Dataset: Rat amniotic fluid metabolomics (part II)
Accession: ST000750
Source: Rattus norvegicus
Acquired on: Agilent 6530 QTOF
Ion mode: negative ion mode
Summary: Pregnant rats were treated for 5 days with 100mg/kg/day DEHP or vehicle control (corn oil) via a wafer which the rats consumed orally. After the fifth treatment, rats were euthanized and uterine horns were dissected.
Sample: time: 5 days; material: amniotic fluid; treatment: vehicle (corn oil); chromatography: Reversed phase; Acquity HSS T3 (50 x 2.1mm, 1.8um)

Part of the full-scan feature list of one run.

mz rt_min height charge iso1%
161.045 1.34 1.4e4 1 10
289.067 1.34 1.2e4 1 13
333.094 1.34 9.7e3 - -
147.066 1.34 9.2e3 - -
260.028 1.34 7.1e3 - -
96.960 1.34 5.9e3 - -
189.040 1.35 3.1e4 - -
160.998 1.38 7.2e3 - -
222.988 1.38 6.7e3 - -
229.068 1.38 5.2e3 - -
171.027 1.39 1.3e4 - -
133.050 1.40 4.8e3 - -
162.838 1.44 5.3e3 - -
215.035 1.44 1.9e4 - -
234.098 1.44 8.9e3 1 14
160.841 1.44 5.1e3 - -
462.240 1.46 1.5e4 1 25
179.055 1.46 7.1e3 - -
310.149 1.46 5.3e3 - -
266.059 1.46 5.1e3 - -
130.087 1.47 1.8e5 1 7
198.074 1.47 2.5e4 1 10
576.282 1.47 1.8e4 1 31
283.163 1.47 7.4e3 - -
217.030 1.47 7.2e3 - -
188.045 1.47 7.1e3 - -
226.074 1.47 6.3e3 - -
255.959 1.47 6.0e3 - -
250.031 1.47 4.9e3 - -
253.092 1.49 8.9e3 1 12
303.050 1.49 5.8e3 - -
103.040 1.50 1.2e4 1 5
260.044 1.51 5.5e3 - -
358.161 1.54 5.2e3 - -
204.087 1.55 1.5e4 - -
491.193 1.55 6.9e3 1 24
547.329 1.56 3.0e4 1 28
351.078 1.56 4.8e3 - -
147.065 1.57 1.2e4 - -
273.072 1.57 8.5e3 - -
144.066 1.57 7.3e3 - -
389.186 1.58 5.3e3 1 19
263.044 1.59 2.1e4 1 12
129.060 1.65 5.7e4 - -
164.944 1.73 7.2e3 - -
356.121 1.73 6.2e3 1 21
145.051 1.74 1.2e4 1 10
302.066 1.75 3.1e4 - -
304.063 1.75 1.1e4 - -
370.137 1.75 8.3e3 1 20
312.095 1.75 7.8e3 1 24
103.040 1.75 7.1e3 - -
412.147 1.75 5.0e3 1 28
131.035 1.76 8.4e3 1 7
303.063 1.76 5.7e3 - -
427.140 1.78 7.1e3 - -
267.073 1.80 2.7e4 1 14
303.051 1.80 7.0e3 - -
160.043 1.84 7.4e4 1 9
228.031 1.84 1.4e4 1 12
218.002 1.84 7.8e3 - -
279.992 1.84 7.1e3 - -
343.077 1.84 5.3e3 1 14
131.035 2.04 5.7e3 - -
145.051 2.07 7.8e3 1 12
245.114 2.10 7.1e3 1 13
116.045 2.14 5.6e3 - -
207.077 2.16 9.9e3 1 16
115.040 2.17 8.8e4 - -
183.027 2.21 8.9e3 - -
365.135 2.25 8.0e3 1 21
174.956 2.34 1.2e4 - -
309.109 2.38 6.7e3 1 19
188.092 2.41 8.0e3 - -
419.047 2.41 5.5e3 - -
445.120 2.43 5.8e3 - -
284.014 2.44 5.8e3 - -
233.062 2.44 7.0e3 1 14
583.117 2.44 6.8e3 - -
419.118 2.45 1.0e4 - -
245.113 2.45 6.3e3 1 13
300.046 2.45 5.6e3 - -
548.148 2.46 4.8e3 - -
164.071 2.47 7.2e5 1 10
683.267 2.47 8.9e4 1 39
188.986 2.47 8.6e4 1 8
712.220 2.47 5.9e4 1 45
232.059 2.47 5.8e4 - -
351.132 2.47 4.1e4 1 21
564.193 2.47 3.0e4 1 31
413.103 2.47 1.4e4 - -
329.150 2.47 7.3e3 1 24
538.192 2.47 5.5e3 - -
260.059 2.48 1.2e4 - -
593.146 2.48 6.8e3 - -
147.044 2.48 6.7e3 1 14
532.176 2.48 6.1e3 1 35
547.141 2.48 5.1e3 - -
222.030 2.49 1.5e4 1 13
294.029 2.51 9.4e3 - -
117.056 2.51 6.4e3 - -
287.088 2.74 9.8e3 1 15
277.059 2.74 1.8e4 1 12
309.109 2.79 5.1e3 1 14
165.032 2.81 6.7e3 - -
174.956 2.84 1.4e4 - -
117.056 2.87 9.0e3 1 9
172.991 2.99 4.4e4 1 8
414.084 2.99 5.7e3 - -
286.091 3.18 4.1e4 1 13
527.180 3.18 5.0e3 - -
354.078 3.19 6.5e3 - -
348.061 3.24 8.2e3 - -
276.062 3.26 1.7e4 1 12
96.961 3.26 5.0e3 - -
218.104 3.27 1.2e6 1 10
437.215 3.27 7.6e5 1 21
459.197 3.27 1.4e5 1 20
254.080 3.27 8.5e4 1 10
694.271 3.27 1.6e4 1 35
88.041 3.27 9.9e3 - -
316.071 3.27 9.3e3 1 12
700.289 3.28 1.5e4 1 33
521.166 3.28 7.8e3 1 26
935.365 3.28 6.9e3 1 41
517.154 3.28 5.9e3 1 27
527.179 3.28 5.7e3 - -
338.049 3.29 6.0e3 - -
212.002 3.30 8.6e3 1 12
174.956 3.40 1.4e4 - -
117.056 3.50 2.8e4 1 6
333.040 3.52 6.1e3 - -
254.080 3.53 4.8e3 1 16
218.103 3.55 2.2e4 1 11
273.065 3.56 1.1e4 1 15
203.083 3.57 2.6e5 1 14
407.172 3.57 4.8e4 1 27
429.155 3.57 2.9e4 1 30
239.060 3.57 1.3e4 - -
241.055 3.57 9.4e3 1 14
411.163 3.57 9.2e3 1 25
433.145 3.57 6.0e3 1 26
202.108 3.58 5.5e4 - -
261.041 3.58 1.6e4 1 16
240.080 3.58 5.3e3 - -
491.121 3.58 5.0e3 1 30
271.070 3.59 2.6e4 - -
238.085 3.59 1.3e4 - -
299.070 3.59 6.0e3 1 25
181.050 3.80 1.2e4 1 13
203.002 3.80 7.5e3 1 8
254.081 3.86 6.6e4 1 12
218.104 3.86 5.6e4 1 13
264.110 3.86 1.0e4 1 17
197.043 4.30 2.0e4 - -
281.101 4.30 1.2e4 1 17
129.056 4.30 2.1e5 1 6
187.014 4.30 8.7e3 1 8
259.013 4.30 5.5e3 1 11
153.019 4.39 5.8e3 - -
332.059 4.47 9.5e3 1 20
259.130 4.58 1.7e4 1 12
197.043 4.70 2.9e4 - -
187.014 4.70 1.2e4 1 8
129.056 4.70 4.8e5 1 6
281.101 4.70 3.1e4 1 15
259.013 4.70 8.7e3 - -
265.030 4.74 4.7e3 - -
232.119 4.99 8.7e3 1 13
293.113 5.03 1.4e4 1 17
297.064 5.29 1.6e4 1 17
266.995 5.29 5.6e3 1 15
137.037 5.30 2.3e4 1 9
205.025 5.30 2.1e4 - -
194.996 5.30 1.1e4 1 11
187.007 5.37 1.3e4 1 8
131.071 5.49 5.0e3 1 6
212.979 5.51 8.8e4 1 5
168.989 5.51 6.5e4 1 3
411.127 5.66 6.5e3 1 20
131.071 6.12 1.4e4 1 9
243.081 6.27 2.0e4 1 13
131.071 6.36 1.9e4 1 7
361.130 6.36 1.2e4 1 23
249.088 6.46 5.2e3 - -
345.134 6.61 1.6e4 1 23
112.986 6.79 2.1e4 - -
165.055 7.05 1.1e4 1 13
345.134 7.41 5.3e4 1 22
413.121 7.41 5.7e3 1 23
145.043 7.64 7.7e3 1 13
374.221 7.69 5.1e3 1 23
206.082 7.71 6.7e3 - -
201.022 8.16 5.0e4 1 12
137.024 8.17 1.8e4 1 8
202.109 8.22 5.2e3 1 14
174.956 8.40 1.9e4 - -
242.943 8.40 5.5e3 - -
481.108 8.47 9.6e3 - -
475.092 8.48 1.4e4 - -
414.125 8.48 1.3e4 - -
239.144 8.51 5.0e3 1 20
345.135 8.52 1.4e6 1 21
691.278 8.52 1.4e6 1 44
713.259 8.52 1.9e5 1 40
381.111 8.52 1.1e5 1 21
775.228 8.52 1.0e4 1 46
816.141 8.52 5.4e3 1 48
391.140 8.52 4.8e3 1 30
413.122 8.55 5.6e4 - -
403.093 8.56 1.4e4 1 24
781.242 8.56 7.6e3 1 44
543.080 8.57 4.8e3 1 32
236.093 8.72 5.8e3 1 15
359.125 8.79 4.8e3 1 21
347.150 8.92 1.7e5 1 20
415.137 8.92 2.1e4 1 23
383.127 8.92 1.6e4 1 24
695.307 8.92 8.3e3 1 42
477.108 8.92 5.0e3 1 30
405.108 8.93 6.9e3 1 20
483.124 8.93 5.7e3 1 24
966.001 9.00 2.7e4 1 20
955.972 9.00 9.4e3 1 20
297.098 9.27 1.5e4 1 18
487.305 9.97 6.6e3 1 37
187.097 10.76 1.1e4 1 10
253.050 11.70 7.7e3 1 17
359.125 11.89 1.2e4 1 23
309.134 13.37 5.0e3 1 19
313.119 14.06 5.3e3 - -
421.187 14.54 3.3e4 1 24
411.158 14.54 3.1e4 1 25
293.139 14.54 9.2e3 1 17
251.092 14.54 5.5e3 - -
253.144 14.90 1.0e4 - -
221.118 15.10 6.5e3 1 20
193.088 15.15 6.0e3 1 14
391.213 15.45 5.1e3 1 31
313.119 15.46 4.7e3 1 22
313.119 15.65 9.0e3 1 25
514.284 15.69 6.0e3 - -
242.176 15.85 3.4e4 1 14
294.184 16.16 1.7e4 1 16
272.186 16.16 1.3e4 1 15
304.213 16.17 5.4e3 1 15
267.115 16.35 6.3e3 1 20
267.114 16.57 9.2e3 1 22
309.171 17.31 1.5e4 1 19
293.176 17.42 2.6e4 1 20
349.238 17.64 7.8e3 1 28
293.176 17.69 1.8e4 1 19
541.338 17.89 1.1e4 1 33
531.309 17.89 5.9e3 1 28
119.036 17.96 3.2e4 1 6
982.990 17.96 1.6e4 1 21
955.971 17.96 8.4e3 1 17
541.338 18.22 4.9e3 1 31
660.168 18.29 1.9e4 1 42
267.114 18.46 2.0e4 1 18
514.285 18.53 7.0e3 1 33
349.237 18.84 4.9e3 1 22
541.338 18.94 2.3e4 1 34
531.309 18.94 1.1e4 1 31
525.344 19.54 9.2e4 1 33
515.314 19.55 3.1e4 1 31
233.154 19.71 1.0e4 1 17
277.181 19.83 1.3e4 1 16
525.345 19.88 6.0e5 1 31
515.315 19.88 1.3e5 1 30
995.660 19.88 3.1e4 1 67
375.182 20.07 1.5e4 1 27
498.289 20.17 4.7e3 1 32
164.927 20.38 5.7e3 - -
242.943 20.44 7.1e3 - -
174.956 20.62 2.3e4 - -
271.228 21.36 1.3e4 1 20
265.149 21.40 7.0e3 - -
134.891 21.42 4.7e3 - -
512.300 21.57 2.8e4 1 29
502.269 21.57 4.8e3 1 24
271.228 21.61 8.4e3 1 21
538.315 21.66 5.5e3 - -
397.238 21.71 5.1e3 1 30
199.170 21.76 6.4e3 - -
378.251 21.77 7.3e3 - -
562.315 21.77 6.9e3 1 27
410.270 21.81 6.5e3 1 31
297.153 21.82 1.8e4 - -
538.316 21.83 3.8e4 1 27
528.287 21.83 5.7e3 1 33
271.227 21.86 4.7e3 1 25
585.343 21.88 5.2e3 1 39
378.266 21.93 5.2e3 - -
564.331 21.95 2.3e4 1 33
588.331 21.97 4.7e4 1 34
578.302 21.97 7.6e3 1 34
526.313 21.97 7.0e3 1 31
612.331 21.98 5.8e3 1 42
500.278 21.99 2.9e4 1 26
524.278 22.00 2.7e4 1 28
297.243 22.04 1.9e4 1 20
116.928 22.05 2.2e4 - -
632.319 22.07 8.3e3 1 28
564.332 22.08 1.2e5 1 30
718.287 22.08 5.4e3 1 39
660.260 22.08 5.3e3 1 41
588.332 22.09 2.5e5 1 32
578.302 22.09 2.9e4 1 31
612.330 22.09 2.5e4 1 37
554.301 22.09 1.6e4 1 31
656.318 22.09 1.5e4 1 37
674.277 22.09 4.7e3 1 48
476.277 22.10 1.4e4 1 26
249.186 22.10 5.1e3 1 22
500.278 22.11 8.5e4 1 28
524.278 22.11 7.2e4 1 29
568.265 22.11 5.2e3 1 31
299.259 22.12 4.7e4 1 20
540.332 22.12 7.1e4 1 27
530.303 22.12 9.7e3 1 28
367.230 22.13 1.2e5 1 26
608.319 22.13 5.6e3 1 30
452.279 22.15 6.8e3 - -
381.250 22.16 1.0e4 - -
540.332 22.25 4.7e5 1 26
608.318 22.25 2.7e4 1 30
173.926 22.25 8.5e3 - -
612.262 22.25 8.1e3 1 39
670.288 22.25 8.0e3 1 34
129.936 22.25 7.4e3 - -
676.304 22.25 6.2e3 1 33
526.294 22.25 5.1e3 1 39
530.302 22.26 5.3e4 1 26
626.277 22.26 9.1e3 1 43
271.227 22.26 7.6e3 1 20
598.290 22.26 6.3e3 1 29
452.278 22.27 3.0e4 1 26
947.611 22.27 5.0e3 1 52
566.346 22.28 1.6e4 1 28
478.294 22.28 7.8e3 1 30
590.345 22.29 1.0e4 1 31
163.897 22.29 5.6e3 - -
119.908 22.29 4.8e3 - -
614.344 22.33 5.0e3 - -
526.294 22.34 9.7e3 1 30
590.346 22.37 1.2e4 1 32
556.318 22.38 2.0e4 1 29
397.275 22.38 8.3e3 1 36
415.249 22.38 7.0e3 1 27
528.309 22.38 5.7e3 1 36
566.348 22.38 1.4e5 1 30
634.335 22.38 1.2e4 1 35
478.294 22.39 3.3e4 1 28
271.228 22.43 5.3e4 1 17
339.215 22.43 5.1e3 1 18
227.202 22.44 1.1e5 1 15
295.189 22.44 1.8e4 1 17
327.127 22.44 1.4e4 1 36
357.157 22.44 1.1e4 1 18
273.209 22.44 1.0e4 1 19
573.492 22.44 6.9e3 1 39
559.476 22.44 6.0e3 1 39
356.130 22.44 5.8e3 - -
346.101 22.44 5.6e3 - -
375.133 22.44 5.2e3 - -
285.161 22.44 5.1e3 - -
539.358 22.44 4.9e3 - -
425.148 22.44 4.7e3 1 23
436.283 22.46 1.5e4 1 26
528.310 22.46 1.4e4 1 31
616.362 22.46 6.1e3 1 42
413.247 22.46 5.1e3 1 30
301.217 22.49 2.0e4 1 23
327.254 22.51 1.4e4 1 23
277.217 22.51 1.4e4 1 22
526.351 22.51 8.3e3 1 27
429.265 22.55 1.1e4 1 31
462.299 22.55 1.0e4 1 26
568.362 22.56 1.4e4 1 33
253.217 22.57 3.8e4 1 18
480.310 22.57 6.5e3 1 29
726.456 22.58 5.4e3 1 44
552.367 22.60 4.8e3 1 33
568.361 22.65 1.1e5 1 29
480.309 22.65 4.2e4 1 25
241.217 22.65 2.2e4 1 16
558.332 22.65 1.7e4 1 27
636.348 22.65 9.2e3 - -
500.186 22.66 5.8e3 - -
673.522 22.67 8.1e3 1 55
475.164 22.67 7.4e3 - -
456.159 22.67 6.2e3 - -
463.207 22.67 6.1e3 - -
465.137 22.67 5.8e3 - -
782.420 22.67 5.4e3 1 72
525.177 22.67 5.3e3 1 39
481.168 22.67 5.2e3 1 39
327.234 22.68 9.9e5 1 23
363.209 22.68 6.1e4 1 23
